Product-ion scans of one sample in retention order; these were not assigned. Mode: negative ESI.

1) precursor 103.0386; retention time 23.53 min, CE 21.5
|mz|Rel. Int.|
|-----|-----|
|57.033|999|
|59.049|332|
|103.038|424|

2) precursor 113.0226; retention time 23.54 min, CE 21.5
|mz|Rel. Int.|
|-----|-----|
|68.994|999|

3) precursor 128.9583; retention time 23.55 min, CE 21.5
|mz|Rel. Int.|
|-----|-----|
|85.028|999|

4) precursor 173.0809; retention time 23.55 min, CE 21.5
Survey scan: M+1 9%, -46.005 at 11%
|mz|Rel. Int.|
|-----|-----|
|59.012|78|
|109.892|65|
|111.080|589|
|115.919|96|
|173.081|999|

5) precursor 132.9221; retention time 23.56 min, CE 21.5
|mz|Rel. Int.|
|-----|-----|
|100.932|57|
|115.919|999|
|116.920|45|
|132.922|225|

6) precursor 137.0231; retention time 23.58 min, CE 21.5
|mz|Rel. Int.|
|-----|-----|
|51.958|161|
|70.879|472|
|70.883|582|
|79.060|189|
|93.033|885|
|93.044|426|
|137.023|999|

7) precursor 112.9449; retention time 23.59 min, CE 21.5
|mz|Rel. Int.|
|-----|-----|
|68.994|999|
|69.963|24|

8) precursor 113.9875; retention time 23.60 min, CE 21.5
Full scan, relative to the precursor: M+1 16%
|mz|Rel. Int.|
|-----|-----|
|59.049|34|
|68.994|999|
|69.998|990|
|70.939|183|
|97.930|77|
|110.017|36|
|110.947|25|
|113.988|201|

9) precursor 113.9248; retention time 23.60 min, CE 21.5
|mz|Rel. Int.|
|-----|-----|
|57.033|32|
|59.049|43|
|68.994|999|
|69.998|829|
|97.930|61|
|113.925|627|

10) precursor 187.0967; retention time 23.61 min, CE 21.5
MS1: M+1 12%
|mz|Rel. Int.|
|-----|-----|
|67.077|29|
|70.919|179|
|113.870|29|
|125.096|433|
|142.897|97|
|143.898|149|
|158.892|106|
|159.893|202|
|168.939|31|
|187.097|999|

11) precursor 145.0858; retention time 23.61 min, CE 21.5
|mz|Rel. Int.|
|-----|-----|
|83.049|44|
|99.080|22|
|99.924|29|
|100.932|369|
|101.059|44|
|101.932|37|
|115.919|999|
|116.919|103|
|116.927|40|
|145.086|28|

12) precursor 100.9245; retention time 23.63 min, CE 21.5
|mz|Rel. Int.|
|-----|-----|
|71.949|22|
|100.925|999|

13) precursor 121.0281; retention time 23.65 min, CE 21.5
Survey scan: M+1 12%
|mz|Rel. Int.|
|-----|-----|
|60.524|24|
|66.292|25|
|70.359|59|
|70.363|152|
|82.147|23|
|86.739|33|
|121.028|999|

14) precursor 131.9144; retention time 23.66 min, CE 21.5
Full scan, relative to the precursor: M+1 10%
|mz|Rel. Int.|
|-----|-----|
|70.016|39|
|70.020|160|
|99.924|99|
|100.932|67|
|115.919|999|

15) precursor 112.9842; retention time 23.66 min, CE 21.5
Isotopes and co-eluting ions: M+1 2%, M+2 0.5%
|mz|Rel. Int.|
|-----|-----|
|68.994|999|
|112.984|107|

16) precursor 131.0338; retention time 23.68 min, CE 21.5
|mz|Rel. Int.|
|-----|-----|
|85.064|141|
|87.044|576|
|99.924|351|
|102.862|91|
|113.925|999|
|114.841|106|
|131.034|206|

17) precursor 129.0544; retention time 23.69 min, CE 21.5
|mz|Rel. Int.|
|-----|-----|
|70.947|459|
|85.028|999|
|96.867|379|

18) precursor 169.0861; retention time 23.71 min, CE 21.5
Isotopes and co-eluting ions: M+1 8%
|mz|Rel. Int.|
|-----|-----|
|62.022|49|
|71.048|64|
|123.080|67|
|125.096|999|
|169.086|397|

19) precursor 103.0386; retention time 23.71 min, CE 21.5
|mz|Rel. Int.|
|-----|-----|
|57.033|999|
|59.049|346|
|103.038|281|

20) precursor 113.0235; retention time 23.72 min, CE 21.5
|mz|Rel. Int.|
|-----|-----|
|68.994|999|

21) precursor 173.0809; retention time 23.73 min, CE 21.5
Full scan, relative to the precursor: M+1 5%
|mz|Rel. Int.|
|-----|-----|
|62.925|48|
|109.124|46|
|111.080|507|
|129.090|59|
|151.989|52|
|173.081|999|

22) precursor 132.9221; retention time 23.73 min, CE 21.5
|mz|Rel. Int.|
|-----|-----|
|100.932|53|
|115.919|999|
|116.919|46|
|132.922|188|

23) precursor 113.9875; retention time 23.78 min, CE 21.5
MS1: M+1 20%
|mz|Rel. Int.|
|-----|-----|
|56.081|40|
|68.994|999|
|69.998|884|
|77.992|46|
|103.028|41|
|113.988|213|

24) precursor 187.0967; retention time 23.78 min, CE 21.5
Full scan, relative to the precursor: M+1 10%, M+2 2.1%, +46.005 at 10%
|mz|Rel. Int.|
|-----|-----|
|71.959|28|
|116.043|29|
|125.096|345|
|150.092|35|
|158.892|40|
|159.893|49|
|187.097|999|

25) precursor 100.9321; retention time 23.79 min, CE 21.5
|mz|Rel. Int.|
|-----|-----|
|99.924|346|
|100.924|380|
|100.932|999|
|100.944|184|
|100.966|145|

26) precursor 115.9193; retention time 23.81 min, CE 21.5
|mz|Rel. Int.|
|-----|-----|
|61.016|16|
|63.018|16|
|70.895|61|
|70.900|54|
|73.028|22|
|99.924|136|
|115.919|999|

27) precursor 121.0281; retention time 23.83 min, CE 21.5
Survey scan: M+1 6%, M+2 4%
|mz|Rel. Int.|
|-----|-----|
|51.577|42|
|51.580|41|
|58.364|44|
|65.053|41|
|70.807|261|
|70.811|59|
|73.188|35|
|90.729|40|
|102.361|53|
|121.028|999|

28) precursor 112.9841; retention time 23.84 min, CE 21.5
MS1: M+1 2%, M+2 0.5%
|mz|Rel. Int.|
|-----|-----|
|68.994|999|
|112.984|113|

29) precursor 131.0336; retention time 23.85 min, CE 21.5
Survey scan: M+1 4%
|mz|Rel. Int.|
|-----|-----|
|64.919|190|
|85.064|449|
|87.044|999|
|131.034|442|

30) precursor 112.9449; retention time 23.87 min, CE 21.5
|mz|Rel. Int.|
|-----|-----|
|68.994|999|

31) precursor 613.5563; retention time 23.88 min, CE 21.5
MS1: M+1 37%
|mz|Rel. Int.|
|-----|-----|
|60.067|13|
|70.104|49|
|212.797|16|
|357.820|16|
|489.187|19|
|569.568|56|
|575.898|20|
|613.556|999|

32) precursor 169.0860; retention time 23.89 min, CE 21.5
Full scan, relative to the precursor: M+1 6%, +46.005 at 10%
|mz|Rel. Int.|
|-----|-----|
|71.049|77|
|110.140|50|
|125.059|59|
|125.096|999|
|169.086|338|

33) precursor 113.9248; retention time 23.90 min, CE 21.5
|mz|Rel. Int.|
|-----|-----|
|57.033|38|
|59.049|26|
|68.994|999|
|69.998|811|
|97.930|38|
|113.925|268|

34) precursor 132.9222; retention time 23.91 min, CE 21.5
|mz|Rel. Int.|
|-----|-----|
|100.932|60|
|115.919|999|
|116.919|41|
|132.922|209|

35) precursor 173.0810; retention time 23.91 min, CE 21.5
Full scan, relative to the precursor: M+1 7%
|mz|Rel. Int.|
|-----|-----|
|70.956|341|
|70.959|86|
|111.080|523|
|116.927|110|
|173.081|999|

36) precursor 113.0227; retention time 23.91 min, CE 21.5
|mz|Rel. Int.|
|-----|-----|
|68.994|999|

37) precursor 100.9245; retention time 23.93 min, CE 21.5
|mz|Rel. Int.|
|-----|-----|
|99.924|363|
|100.925|346|
|100.932|999|
|100.944|172|
|101.023|17|

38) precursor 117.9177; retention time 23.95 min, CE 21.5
|mz|Rel. Int.|
|-----|-----|
|99.924|999|
|100.924|170|
|101.923|38|
|117.918|345|

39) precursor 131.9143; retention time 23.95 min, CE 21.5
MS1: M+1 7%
|mz|Rel. Int.|
|-----|-----|
|99.924|77|
|100.932|57|
|115.919|999|

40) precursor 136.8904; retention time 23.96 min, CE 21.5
|mz|Rel. Int.|
|-----|-----|
|93.033|231|
|93.044|151|
|121.908|43|
|136.890|999|

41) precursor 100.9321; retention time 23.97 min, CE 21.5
|mz|Rel. Int.|
|-----|-----|
|70.938|59|
|100.932|999|

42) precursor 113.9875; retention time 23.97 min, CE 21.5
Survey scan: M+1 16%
|mz|Rel. Int.|
|-----|-----|
|57.033|26|
|59.049|22|
|61.032|20|
|68.994|999|
|69.998|851|
|97.930|38|
|113.988|162|

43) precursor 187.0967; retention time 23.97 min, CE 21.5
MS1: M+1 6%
|mz|Rel. Int.|
|-----|-----|
|116.927|43|
|125.096|482|
|142.897|91|
|143.898|147|
|158.892|218|
|159.893|246|
|187.097|999|

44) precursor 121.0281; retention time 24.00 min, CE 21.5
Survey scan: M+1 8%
|mz|Rel. Int.|
|-----|-----|
|63.865|26|
|69.644|38|
|70.808|185|
|89.716|24|
|90.970|26|
|98.997|24|
|121.028|999|

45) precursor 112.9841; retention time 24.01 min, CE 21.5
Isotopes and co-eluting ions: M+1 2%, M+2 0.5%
|mz|Rel. Int.|
|-----|-----|
|68.994|999|
|112.984|97|

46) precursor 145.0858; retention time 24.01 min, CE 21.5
|mz|Rel. Int.|
|-----|-----|
|71.026|42|
|83.049|51|
|99.924|39|
|100.932|398|
|101.059|53|
|101.932|37|
|115.919|999|
|116.919|107|
|116.927|44|
|145.086|30|

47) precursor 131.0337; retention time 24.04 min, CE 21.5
|mz|Rel. Int.|
|-----|-----|
|85.064|210|
|87.044|360|
|99.924|455|
|113.925|999|
|131.034|182|

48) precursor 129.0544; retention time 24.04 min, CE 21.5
|mz|Rel. Int.|
|-----|-----|
|85.028|999|
|92.879|494|
|129.055|626|

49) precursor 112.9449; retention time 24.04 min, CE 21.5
|mz|Rel. Int.|
|-----|-----|
|68.994|999|

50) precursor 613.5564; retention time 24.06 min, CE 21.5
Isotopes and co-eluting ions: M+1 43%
|mz|Rel. Int.|
|-----|-----|
|88.877|10|
|313.912|9|
|569.567|68|
|613.556|999|

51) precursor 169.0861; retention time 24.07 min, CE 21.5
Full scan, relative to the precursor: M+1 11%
|mz|Rel. Int.|
|-----|-----|
|53.939|43|
|70.920|291|
|125.096|999|
|144.028|51|
|169.086|290|

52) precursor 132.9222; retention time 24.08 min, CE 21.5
|mz|Rel. Int.|
|-----|-----|
|100.932|55|
|115.919|999|
|116.919|30|
|132.922|209|

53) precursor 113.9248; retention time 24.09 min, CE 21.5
|mz|Rel. Int.|
|-----|-----|
|56.004|23|
|57.033|34|
|58.024|22|
|59.049|61|
|68.994|999|
|69.998|952|
|77.082|21|
|81.081|21|
|97.930|96|
|113.925|793|

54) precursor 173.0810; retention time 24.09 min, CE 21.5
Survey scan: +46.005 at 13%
|mz|Rel. Int.|
|-----|-----|
|70.950|41|
|70.957|191|
|70.960|42|
|111.080|466|
|114.100|42|
|116.927|65|
|129.091|58|
|129.878|137|
|155.885|43|
|173.081|999|

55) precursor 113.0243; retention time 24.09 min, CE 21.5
|mz|Rel. Int.|
|-----|-----|
|68.994|999|

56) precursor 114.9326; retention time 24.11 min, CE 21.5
|mz|Rel. Int.|
|-----|-----|
|68.994|408|
|97.930|89|
|99.924|520|
|114.933|999|

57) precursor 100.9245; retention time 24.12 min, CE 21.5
|mz|Rel. Int.|
|-----|-----|
|70.879|45|
|70.883|93|
|100.925|999|

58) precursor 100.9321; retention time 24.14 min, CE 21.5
|mz|Rel. Int.|
|-----|-----|
|99.924|338|
|100.925|421|
|100.932|999|
|100.944|227|

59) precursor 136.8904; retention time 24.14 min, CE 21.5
|mz|Rel. Int.|
|-----|-----|
|92.119|35|
|93.033|103|
|93.044|93|
|136.890|999|

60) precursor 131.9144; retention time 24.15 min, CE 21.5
|mz|Rel. Int.|
|-----|-----|
|71.045|103|
|97.978|22|
|99.924|109|
|100.932|44|
|115.919|999|

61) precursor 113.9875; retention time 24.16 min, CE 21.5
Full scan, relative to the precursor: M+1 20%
|mz|Rel. Int.|
|-----|-----|
|59.049|39|
|68.994|999|
|69.998|827|
|97.930|90|
|113.987|169|

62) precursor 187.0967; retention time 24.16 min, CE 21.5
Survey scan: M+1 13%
|mz|Rel. Int.|
|-----|-----|
|56.895|28|
|99.925|42|
|115.919|39|
|125.096|488|
|142.897|211|
|143.898|255|
|158.892|266|
|159.893|384|
|187.097|999|

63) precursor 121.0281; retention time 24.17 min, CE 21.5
|mz|Rel. Int.|
|-----|-----|
|51.968|31|
|60.974|25|
|121.028|999|

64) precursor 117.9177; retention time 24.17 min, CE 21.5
|mz|Rel. Int.|
|-----|-----|
|99.924|999|
|100.924|131|
|101.923|38|
|117.918|324|

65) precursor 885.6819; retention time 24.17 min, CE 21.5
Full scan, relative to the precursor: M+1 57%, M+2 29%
|mz|Rel. Int.|
|-----|-----|
|243.841|999|
|302.192|784|
|577.838|905|
|601.407|896|
|867.025|969|

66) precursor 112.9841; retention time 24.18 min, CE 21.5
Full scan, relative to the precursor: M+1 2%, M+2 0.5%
|mz|Rel. Int.|
|-----|-----|
|68.994|999|
|69.644|34|
|112.984|103|

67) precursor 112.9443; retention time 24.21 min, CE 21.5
|mz|Rel. Int.|
|-----|-----|
|68.994|999|

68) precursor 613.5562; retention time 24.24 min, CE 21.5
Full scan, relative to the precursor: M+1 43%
|mz|Rel. Int.|
|-----|-----|
|107.937|28|
|114.049|25|
|281.859|27|
|439.020|37|
|517.310|36|
|546.179|35|
|569.563|76|
|613.557|999|

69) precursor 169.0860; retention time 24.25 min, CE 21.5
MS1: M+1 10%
|mz|Rel. Int.|
|-----|-----|
|70.921|348|
|71.049|74|
|125.059|71|
|125.096|999|
|169.086|389|

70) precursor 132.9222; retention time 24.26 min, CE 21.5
|mz|Rel. Int.|
|-----|-----|
|100.932|50|
|115.919|999|
|116.920|39|
|132.922|209|

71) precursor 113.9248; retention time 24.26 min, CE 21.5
|mz|Rel. Int.|
|-----|-----|
|57.033|21|
|59.049|29|
|68.994|999|
|69.998|819|
|97.930|59|
|100.969|22|
|113.925|511|

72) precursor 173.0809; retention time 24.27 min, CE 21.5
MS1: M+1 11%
|mz|Rel. Int.|
|-----|-----|
|50.931|57|
|111.080|579|
|116.927|60|
|173.081|999|

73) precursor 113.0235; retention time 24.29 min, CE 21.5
|mz|Rel. Int.|
|-----|-----|
|68.994|999|

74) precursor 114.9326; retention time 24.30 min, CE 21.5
|mz|Rel. Int.|
|-----|-----|
|68.994|646|
|84.097|50|
|97.930|117|
|99.924|514|
|114.933|999|

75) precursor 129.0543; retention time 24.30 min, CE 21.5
|mz|Rel. Int.|
|-----|-----|
|56.455|190|
|57.194|183|
|71.219|999|
|85.028|438|
|106.598|165|

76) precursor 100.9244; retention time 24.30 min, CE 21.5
|mz|Rel. Int.|
|-----|-----|
|50.920|40|
|59.029|50|
|100.924|999|

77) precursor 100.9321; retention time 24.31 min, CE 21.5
|mz|Rel. Int.|
|-----|-----|
|99.924|384|
|100.924|399|
|100.932|999|
|100.944|166|

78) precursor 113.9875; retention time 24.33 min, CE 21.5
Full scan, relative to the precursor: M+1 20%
|mz|Rel. Int.|
|-----|-----|
|59.049|38|
|68.994|999|
|69.998|894|
|75.912|29|
|82.006|34|
|90.873|30|
|113.988|162|

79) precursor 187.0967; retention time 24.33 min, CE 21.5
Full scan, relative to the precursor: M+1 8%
|mz|Rel. Int.|
|-----|-----|
|70.882|170|
|109.965|29|
|125.096|422|
|139.133|25|
|158.891|46|
|159.893|33|
|187.097|999|

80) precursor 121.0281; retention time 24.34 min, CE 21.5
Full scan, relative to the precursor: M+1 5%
|mz|Rel. Int.|
|-----|-----|
|51.473|35|
|66.533|33|
|70.806|110|
|70.811|114|
|71.234|36|
|79.086|33|
|98.141|49|
|121.028|999|

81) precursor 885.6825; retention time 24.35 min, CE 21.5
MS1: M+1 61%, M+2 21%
|mz|Rel. Int.|
|-----|-----|
|92.943|436|
|136.854|502|
|219.242|999|
|241.050|514|
|283.264|552|
|842.176|524|

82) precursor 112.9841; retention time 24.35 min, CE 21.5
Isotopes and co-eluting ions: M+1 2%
|mz|Rel. Int.|
|-----|-----|
|68.994|999|
|112.984|105|

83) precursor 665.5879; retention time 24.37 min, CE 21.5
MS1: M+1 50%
|mz|Rel. Int.|
|-----|-----|
|73.952|20|
|73.956|51|
|86.942|18|
|90.078|21|
|174.129|21|
|420.303|22|
|463.849|19|
|621.595|62|
|641.246|24|
|665.588|999|

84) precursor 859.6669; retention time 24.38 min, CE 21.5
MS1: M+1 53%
|mz|Rel. Int.|
|-----|-----|
|71.225|564|
|71.229|999|
|98.732|280|
|107.448|295|
|136.494|304|
|172.165|298|
|233.545|309|
|288.671|300|
|291.701|288|
|473.657|315|

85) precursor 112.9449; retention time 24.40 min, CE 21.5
|mz|Rel. Int.|
|-----|-----|
|68.994|999|

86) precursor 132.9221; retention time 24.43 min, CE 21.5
|mz|Rel. Int.|
|-----|-----|
|70.915|50|
|70.920|21|
|100.932|46|
|115.919|999|
|116.919|48|
|132.922|181|

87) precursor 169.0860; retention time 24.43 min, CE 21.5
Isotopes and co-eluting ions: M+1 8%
|mz|Rel. Int.|
|-----|-----|
|70.918|154|
|70.923|189|
|71.049|74|
|125.059|103|
|125.096|999|
|128.929|64|
|169.086|341|

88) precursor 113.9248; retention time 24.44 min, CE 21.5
|mz|Rel. Int.|
|-----|-----|
|57.033|58|
|59.049|40|
|68.994|999|
|69.998|788|
|80.928|24|
|97.930|46|
|113.925|341|

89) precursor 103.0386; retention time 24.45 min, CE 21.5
|mz|Rel. Int.|
|-----|-----|
|57.033|999|
|59.049|240|
|71.073|96|
|100.925|114|
|103.038|212|

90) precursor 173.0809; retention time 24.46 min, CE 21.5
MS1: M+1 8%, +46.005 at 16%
|mz|Rel. Int.|
|-----|-----|
|60.082|57|
|71.049|326|
|109.853|59|
|111.080|694|
|116.927|94|
|129.878|86|
|173.081|999|

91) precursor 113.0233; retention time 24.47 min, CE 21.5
|mz|Rel. Int.|
|-----|-----|
|68.994|999|

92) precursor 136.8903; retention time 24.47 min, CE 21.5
|mz|Rel. Int.|
|-----|-----|
|93.033|95|
|93.044|98|
|108.020|35|
|136.891|999|

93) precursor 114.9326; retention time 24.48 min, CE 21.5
|mz|Rel. Int.|
|-----|-----|
|53.901|36|
|68.994|526|
|71.048|34|
|97.930|85|
|99.924|388|
|114.933|999|

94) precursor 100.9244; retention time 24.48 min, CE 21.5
|mz|Rel. Int.|
|-----|-----|
|62.955|30|
|100.924|999|

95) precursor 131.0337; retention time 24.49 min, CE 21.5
|mz|Rel. Int.|
|-----|-----|
|53.923|166|
|85.064|350|
|87.044|543|
|99.924|361|
|113.925|999|
|131.033|408|

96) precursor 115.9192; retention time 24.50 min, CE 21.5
|mz|Rel. Int.|
|-----|-----|
|99.924|112|
|115.919|999|

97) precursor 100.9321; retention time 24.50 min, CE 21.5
|mz|Rel. Int.|
|-----|-----|
|99.924|354|
|100.924|379|
|100.932|999|
|100.944|203|

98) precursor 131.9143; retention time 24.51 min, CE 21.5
|mz|Rel. Int.|
|-----|-----|
|89.001|29|
|99.924|92|
|100.932|42|
|103.922|23|
|115.919|999|

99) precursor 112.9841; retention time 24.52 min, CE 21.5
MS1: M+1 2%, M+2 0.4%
|mz|Rel. Int.|
|-----|-----|
|68.994|999|
|112.984|96|

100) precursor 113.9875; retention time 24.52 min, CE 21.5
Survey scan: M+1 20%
|mz|Rel. Int.|
|-----|-----|
|57.033|29|
|59.049|48|
|68.994|999|
|69.998|917|
|97.930|54|
|113.987|187|

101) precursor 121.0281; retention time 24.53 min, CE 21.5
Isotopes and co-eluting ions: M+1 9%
|mz|Rel. Int.|
|-----|-----|
|50.997|27|
|58.029|29|
|97.015|23|
|99.997|24|
|121.028|999|

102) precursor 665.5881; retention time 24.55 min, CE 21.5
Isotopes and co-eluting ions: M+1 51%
|mz|Rel. Int.|
|-----|-----|
|73.951|11|
|73.956|56|
|621.597|63|
|665.588|999|

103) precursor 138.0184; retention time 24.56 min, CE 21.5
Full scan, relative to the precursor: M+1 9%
|mz|Rel. Int.|
|-----|-----|
|50.078|41|
|108.020|49|
|138.018|999|

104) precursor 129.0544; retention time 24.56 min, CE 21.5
|mz|Rel. Int.|
|-----|-----|
|85.028|858|
|101.023|999|
|103.874|579|

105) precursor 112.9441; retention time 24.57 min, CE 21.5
|mz|Rel. Int.|
|-----|-----|
|68.994|999|

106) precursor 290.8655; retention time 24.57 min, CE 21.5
|mz|Rel. Int.|
|-----|-----|
|69.905|508|
|82.929|39|
|164.888|81|
|187.794|41|
|258.876|999|

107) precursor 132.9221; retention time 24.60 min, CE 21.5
|mz|Rel. Int.|
|-----|-----|
|69.003|252|
|100.932|57|
|115.919|999|
|116.919|42|
|132.922|188|

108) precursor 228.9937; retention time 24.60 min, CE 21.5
|mz|Rel. Int.|
|-----|-----|
|112.984|536|
|114.989|115|
|182.987|765|
|196.916|999|
|199.850|96|

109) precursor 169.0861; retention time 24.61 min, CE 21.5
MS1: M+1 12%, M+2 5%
|mz|Rel. Int.|
|-----|-----|
|70.923|283|
|71.049|77|
|125.096|999|
|169.086|407|

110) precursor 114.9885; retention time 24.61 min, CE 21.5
|mz|Rel. Int.|
|-----|-----|
|68.994|748|
|71.078|112|
|71.082|143|
|97.930|182|
|99.924|999|

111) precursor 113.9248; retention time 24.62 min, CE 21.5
|mz|Rel. Int.|
|-----|-----|
|57.033|34|
|59.049|35|
|68.994|999|
|69.998|872|
|97.930|45|
|113.925|447|

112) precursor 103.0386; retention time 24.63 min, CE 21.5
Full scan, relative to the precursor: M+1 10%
|mz|Rel. Int.|
|-----|-----|
|57.033|999|
|59.049|219|
|76.050|101|
|100.924|122|
|103.038|334|

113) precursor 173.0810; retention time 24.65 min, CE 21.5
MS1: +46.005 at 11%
|mz|Rel. Int.|
|-----|-----|
|60.062|53|
|111.080|501|
|129.091|74|
|129.878|102|
|173.081|999|

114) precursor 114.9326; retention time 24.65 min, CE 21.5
|mz|Rel. Int.|
|-----|-----|
|68.994|454|
|70.955|41|
|70.959|104|
|97.930|70|
|99.924|384|
|114.933|999|

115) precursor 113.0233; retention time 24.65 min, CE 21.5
|mz|Rel. Int.|
|-----|-----|
|68.994|999|

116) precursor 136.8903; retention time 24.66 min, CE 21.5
|mz|Rel. Int.|
|-----|-----|
|93.033|79|
|93.044|95|
|109.028|26|
|136.890|999|

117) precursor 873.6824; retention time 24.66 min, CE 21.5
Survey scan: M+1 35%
|mz|Rel. Int.|
|-----|-----|
|61.480|126|
|70.202|999|
|70.206|330|
|93.665|172|
|97.266|137|
|121.035|150|
|132.268|130|
|196.233|148|
|347.527|146|
|462.688|159|

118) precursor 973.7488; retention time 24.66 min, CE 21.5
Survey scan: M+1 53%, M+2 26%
|mz|Rel. Int.|
|-----|-----|
|177.151|28|
|233.167|31|
|255.233|455|
|269.248|267|
|391.226|54|
|405.240|48|
|448.954|24|
|472.912|26|
|717.513|28|
|973.748|999|

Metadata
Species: Solanum lycopersicum
Acquired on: Thermo Q Exactive Plus Orbitrap
Study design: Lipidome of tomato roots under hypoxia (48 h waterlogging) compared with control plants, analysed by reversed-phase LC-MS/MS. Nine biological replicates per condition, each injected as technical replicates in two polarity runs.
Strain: Moneymaker
Extract: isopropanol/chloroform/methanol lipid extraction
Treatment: hypoxia (48 h waterlogging)
Material: roots
Method: C30 reversed phase, negative mode
Project: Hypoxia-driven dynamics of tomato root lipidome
